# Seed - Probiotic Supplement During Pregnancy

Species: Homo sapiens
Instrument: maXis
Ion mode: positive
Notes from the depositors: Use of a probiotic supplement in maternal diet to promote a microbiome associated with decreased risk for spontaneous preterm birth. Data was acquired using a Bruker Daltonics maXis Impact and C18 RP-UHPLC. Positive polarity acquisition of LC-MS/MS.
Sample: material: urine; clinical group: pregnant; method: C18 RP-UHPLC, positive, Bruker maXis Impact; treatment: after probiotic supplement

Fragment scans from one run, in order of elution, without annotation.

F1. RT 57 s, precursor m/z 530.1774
strong (>30%): 188.0710
medium (5-30%): 205.0975 146.0600 189.0742
weak (<5%): 159.0905 144.0814 206.1015 132.0808

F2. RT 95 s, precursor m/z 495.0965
strong (>30%): 361.0593 343.0504 209.0128 191.0020 227.0233 245.0339
medium (5-30%): 362.0650 344.0516 228.0265 194.9944

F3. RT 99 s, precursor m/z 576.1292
strong (>30%): 397.0710 236.0236 218.0130 254.0344 415.0815 174.0230 192.0341 327.1032 210.0446
medium (5-30%): 309.0918

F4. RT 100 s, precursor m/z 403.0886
strong (>30%): 224.0305
medium (5-30%): 105.0332 223.1424 295.1042 225.0328 300.0816
weak (<5%): 339.0932 282.0690 134.0593 180.0411

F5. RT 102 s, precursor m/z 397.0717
strong (>30%): 174.0226 192.0338 236.0231 210.0434 218.0133 228.0554
medium (5-30%): 254.0335 175.0264 105.0341 327.0978

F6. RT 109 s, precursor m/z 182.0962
strong (>30%): 167.0736
medium (5-30%): 168.0746 182.0964 105.0329
weak (<5%): 97.9669 166.0668

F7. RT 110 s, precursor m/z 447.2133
strong (>30%): 182.0970 226.1229
medium (5-30%): 227.1257 183.1005 211.0989 167.0728 271.1821
weak (<5%): 90.0914

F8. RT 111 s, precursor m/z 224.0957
strong (>30%): 167.0731 182.0969
medium (5-30%): 168.0755 183.0990
weak (<5%): 90.0901 91.0530 113.0243 85.0293 181.0898

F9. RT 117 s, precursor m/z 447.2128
strong (>30%): 182.0968 226.1234
medium (5-30%): 183.1002 227.1272 167.0731 211.1001 287.1012 271.1811
weak (<5%): 90.0911

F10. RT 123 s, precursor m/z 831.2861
strong (>30%): 567.1766 259.0765 568.1786
medium (5-30%): 277.0869 344.1301 523.1844 309.0839 479.1973 524.1900 462.1714

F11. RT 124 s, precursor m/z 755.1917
strong (>30%): 259.0761 567.1755 277.0870 287.1006 344.1282
medium (5-30%): 491.0800 568.1784 479.1955 303.0662 321.0766

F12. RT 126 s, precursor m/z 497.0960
strong (>30%): 287.1008 199.0935
medium (5-30%): 309.0812 288.1049 198.0920 232.9867 226.9686 183.0681 184.0707 270.0751

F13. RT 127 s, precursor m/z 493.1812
strong (>30%): 198.0917
medium (5-30%): 183.0679 199.0944
weak (<5%): 287.1006 259.0745 184.0715

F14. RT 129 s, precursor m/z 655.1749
strong (>30%): 279.1483 232.9855 182.0965 257.1664
medium (5-30%): 183.1007 280.1512 234.9816 233.9902 258.1693 442.9750

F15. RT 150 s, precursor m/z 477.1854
strong (>30%): 182.0969 167.0726
medium (5-30%): 183.1010
weak (<5%): 168.0781

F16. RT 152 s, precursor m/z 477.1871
strong (>30%): 182.0969
medium (5-30%): 167.0752 183.0993
weak (<5%): 168.0795

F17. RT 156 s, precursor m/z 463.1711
strong (>30%): 182.0967
medium (5-30%): 167.0733 183.1000
weak (<5%): 168.0764

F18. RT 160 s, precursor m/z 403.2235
strong (>30%): 182.0965
medium (5-30%): 226.1234 183.1005 167.0729 227.1268 271.1809
weak (<5%): 90.0898 211.1447 168.0774

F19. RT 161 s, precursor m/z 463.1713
strong (>30%): 182.0963
medium (5-30%): 167.0727 183.0998
weak (<5%): 168.0766

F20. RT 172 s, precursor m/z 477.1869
strong (>30%): 182.0967
medium (5-30%): 167.0732 183.0998
weak (<5%): 168.0771

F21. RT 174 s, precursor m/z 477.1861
strong (>30%): 182.0965
medium (5-30%): 167.0732 183.1000
weak (<5%): 168.0760

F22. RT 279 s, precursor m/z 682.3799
strong (>30%): 506.3476 507.3513 682.3826
weak (<5%): 144.1003 369.1758

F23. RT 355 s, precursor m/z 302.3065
strong (>30%): 302.3069
medium (5-30%): 284.2954 106.0860 102.0902

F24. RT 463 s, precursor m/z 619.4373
strong (>30%): 540.0057
medium (5-30%): 475.9980 455.9864 477.9919 415.9766 353.9590 289.9406 331.9548 128.9526 558.0049

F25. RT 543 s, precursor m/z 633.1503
strong (>30%): 633.1514
weak (<5%): 357.0700 355.0659 356.0715 224.0653 283.2701 287.0084

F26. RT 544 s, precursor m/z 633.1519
strong (>30%): 633.1515
weak (<5%): 355.0704 356.0705 357.0649 223.0651 301.0619 285.0082 358.0678 225.0628 283.0522

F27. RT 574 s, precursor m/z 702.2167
strong (>30%): 355.0722 223.0648
medium (5-30%): 359.0312 371.1035 341.0178 299.0614 356.0739 225.0446 285.0090 357.0709

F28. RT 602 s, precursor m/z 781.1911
strong (>30%): 781.1873
medium (5-30%): 357.0684 355.0741 356.0714 223.0674 431.0891 358.0698
weak (<5%): 299.0605 281.0527 225.0575

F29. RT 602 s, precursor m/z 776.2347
strong (>30%): 355.0719 371.1018
medium (5-30%): 356.0723 299.0645 223.0651 359.0309 341.0181 281.0521 357.0717 429.0885

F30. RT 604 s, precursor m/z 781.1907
strong (>30%): 781.1893
medium (5-30%): 356.0721 355.0718 357.0722 301.0649 359.0327 371.1018 343.0140
weak (<5%): 285.0094 358.0725
